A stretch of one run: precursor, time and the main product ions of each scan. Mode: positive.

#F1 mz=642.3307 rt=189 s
strong (>30%): 302.1341
medium (5-30%): 70.0651 155.0803 205.0818 303.1353 528.2800
weak (<5%): 72.0823 86.0971 102.0536 127.0853 130.0489 148.0592 215.1388 228.1356 241.1281 269.1182 284.1229 304.1418 399.2308 401.2073 511.2440 629.3253

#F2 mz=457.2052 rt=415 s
strong (>30%): 123.0421 137.0566 139.0074 157.0165 175.0272 179.1048 181.0831 195.1017 255.1223 267.1155 269.1328
medium (5-30%): 277.0957

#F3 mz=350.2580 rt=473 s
strong (>30%): 131.0015 149.0117 313.2036 331.2143
medium (5-30%): 84.0146 93.0194 109.1001 112.0278 167.0214 209.0772 223.0469 231.1422 240.1461 295.1926 314.2090 332.2197
weak (<5%): 95.0849 112.9920 150.0159 153.0023 293.1325 296.2028

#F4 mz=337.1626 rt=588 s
strong (>30%): 95.0860 107.0866 109.0641 109.1052 123.0415 123.0808 125.0957 135.1153 142.1240 165.0899 191.0666 193.0809 209.0772 223.0915 247.1254 275.1214 277.1421 279.1202 284.2910 335.1469 335.2181 337.1637

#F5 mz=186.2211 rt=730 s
strong (>30%): 116.9714 118.9662 148.9613
medium (5-30%): 98.9614 100.9574 114.9553 115.9599 117.9768 119.9696 126.9667 128.9635 130.9514 132.9668 149.9630 150.9568
weak (<5%): 84.9458 102.9557 117.9557 120.9440 132.9495 158.9560 172.0173

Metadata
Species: Homo sapiens
Instrument: maXis
Study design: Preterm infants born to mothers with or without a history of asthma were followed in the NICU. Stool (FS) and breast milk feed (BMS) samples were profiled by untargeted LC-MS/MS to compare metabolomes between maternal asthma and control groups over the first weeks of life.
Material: milk feed
Clinical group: preterm infant
Method: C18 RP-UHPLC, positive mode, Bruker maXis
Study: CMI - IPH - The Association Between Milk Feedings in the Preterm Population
